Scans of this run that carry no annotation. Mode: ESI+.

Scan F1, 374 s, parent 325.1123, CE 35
- >70%: 288.9114
- 30-70%: 288.2994,270.9288
- 10-30%: 259.0713,252.9283,163.1572,307.0139,145.0568
- <10%: 127.0288,223.0620,247.1362,217.0003,268.2564,257.7693,199.0978,241.0169,229.1153

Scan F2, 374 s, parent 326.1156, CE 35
- >70%: 289.8465
- 30-70%: 269.1652,271.9335
- 10-30%: 282.0701,259.8247,288.9945
- <10%: 253.9693,268.1293,307.9954,164.0320,162.9969,144.9972,127.0828,224.0712,258.9553,128.1604,270.1771,146.1221,230.1547,248.1679

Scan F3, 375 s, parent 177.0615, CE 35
- >70%: 134.0510
- 10-30%: 61.1051

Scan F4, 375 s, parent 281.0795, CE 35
- >70%: 217.0788
- <10%: 152.0805

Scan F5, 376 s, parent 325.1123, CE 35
- >70%: 288.8595
- 30-70%: 270.9626
- 10-30%: 288.1499,163.0399,258.9125,252.9841
- <10%: 306.9788,145.0664,127.0841,247.1141,216.8455,223.0135,268.2708

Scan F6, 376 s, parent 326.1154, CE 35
- >70%: 289.9639
- 30-70%: 271.9550
- 10-30%: 281.9970,289.1064,253.9363,269.3014,260.0849
- <10%: 308.1187,162.9234,164.0203,259.2613,145.1245,128.1387,270.2795,127.1334,146.1356,248.1487,224.1513

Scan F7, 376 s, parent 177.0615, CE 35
- >70%: 134.0615
- 10-30%: 61.1822

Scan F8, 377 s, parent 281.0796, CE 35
- >70%: 217.0191
- <10%: 152.0553

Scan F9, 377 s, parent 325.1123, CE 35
- >70%: 288.9467
- 30-70%: 271.0562
- 10-30%: 288.0652,162.9599,258.8869,145.0437,253.0963
- <10%: 307.0465,127.1033,247.1080,268.1565,223.0664,229.1214,269.2332,217.0814,258.0105

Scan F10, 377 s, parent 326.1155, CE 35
- >70%: 289.9557
- 30-70%: 289.2883,272.0116
- 10-30%: 282.1285,259.9732,254.0003,307.9146,162.9672,163.9670
- <10%: 259.1807,269.2814,270.3133,145.1093,146.0718,128.1054,224.1897,218.1392,248.0185,253.2446,230.1293,287.0441

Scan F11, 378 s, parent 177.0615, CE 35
- >70%: 134.1194
- 10-30%: 61.0990

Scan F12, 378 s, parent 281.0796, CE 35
- >70%: 217.1066
- <10%: 152.0879

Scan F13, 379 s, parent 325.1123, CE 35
- >70%: 288.9251
- 30-70%: 270.9953
- 10-30%: 288.2008,162.9795,253.1219
- <10%: 144.9561,259.0942,127.1428,307.0284,268.1846,246.9832,223.0056,269.2195,217.0892

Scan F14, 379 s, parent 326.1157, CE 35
- >70%: 289.8175
- 30-70%: 269.2044
- 10-30%: 271.9916,282.0626,259.8636
- <10%: 307.9547,254.0085,144.9572,270.2635,163.0571,164.1206,127.1225,218.0363,248.1235,224.0730

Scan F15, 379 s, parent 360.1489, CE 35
- >70%: 324.9298
- 10-30%: 324.3145,342.8761
- <10%: 180.1134,288.9347,198.1181,162.9664,342.1601,127.1301,306.9723,271.0225,145.0484,341.3401

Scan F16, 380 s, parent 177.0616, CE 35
- >70%: 134.0918

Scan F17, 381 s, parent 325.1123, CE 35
- >70%: 288.8736
- 30-70%: 270.9924
- 10-30%: 288.2645,258.8616,162.9725,253.1779,145.0650,268.2291
- <10%: 307.0983,127.1681,269.1918,247.1619,216.9157,223.2265,199.1564,229.2075

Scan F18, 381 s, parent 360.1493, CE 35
- >70%: 324.8303
- 30-70%: 342.7001
- <10%: 288.8450,180.1761,198.1489,163.0456,145.0414,258.8377

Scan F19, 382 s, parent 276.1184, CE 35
- >70%: 147.1527
- 30-70%: 130.0916
- <10%: 259.1567

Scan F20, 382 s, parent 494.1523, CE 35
- >70%: 152.0561
- <10%: 313.7964,331.6871,475.4827,330.9294

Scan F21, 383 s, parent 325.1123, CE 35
- >70%: 288.8866
- 30-70%: 268.2182,271.0420
- 10-30%: 163.0036,269.2188,259.0444,144.9637,288.0941,253.0018,307.0260
- <10%: 127.1204,223.1236,258.2146,216.9281,247.1404,287.0595,199.0139

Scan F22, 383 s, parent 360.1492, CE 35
- >70%: 324.9040
- 30-70%: 342.8275
- 10-30%: 324.1248,289.0415
- <10%: 307.0631,180.1157,198.0803,342.0993,127.0886,162.9850,145.0864,276.1396

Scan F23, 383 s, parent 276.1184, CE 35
- >70%: 147.1809
- 30-70%: 130.1282
- <10%: 259.0959

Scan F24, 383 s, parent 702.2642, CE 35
- >70%: 597.4620
- 30-70%: 419.8722

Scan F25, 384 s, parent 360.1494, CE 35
- >70%: 324.8520
- 30-70%: 342.9367
- 10-30%: 324.1375,288.9237,342.2795,306.8090
- <10%: 198.0660,163.0449,180.0593,127.0885,276.9490,145.0558,259.1539

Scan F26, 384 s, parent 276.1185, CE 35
- >70%: 147.0845
- 30-70%: 130.0549

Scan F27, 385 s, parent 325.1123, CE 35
- >70%: 268.2007,288.8479
- 10-30%: 270.9771,269.2734,162.9758,145.0612
- <10%: 253.1068,127.1124,307.0686,212.1015,259.2602,223.1824,246.9494

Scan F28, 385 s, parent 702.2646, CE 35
- >70%: 459.0279
- 30-70%: 683.3626

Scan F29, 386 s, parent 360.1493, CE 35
- >70%: 324.7880
- 30-70%: 342.8008
- 10-30%: 288.9313
- <10%: 342.0409,306.9536,198.1440,180.0616,276.7673,127.1673,144.9998,162.9477,259.0208

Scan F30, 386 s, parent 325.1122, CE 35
- >70%: 288.9503
- 30-70%: 270.9436
- 10-30%: 268.1873,163.0599,258.9133,145.0421,288.2057,269.1878,127.1030
- <10%: 253.0755,307.0455,257.7921,223.1651,247.1116,217.0259

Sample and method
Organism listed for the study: Brassica oleracea var. capitata
Instrument: LTQ-FT (Thermo Fisher Scientific)
Run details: cultivar: T-767; tissue: leaf; organism: Brassica oleracea var. capitata
Study: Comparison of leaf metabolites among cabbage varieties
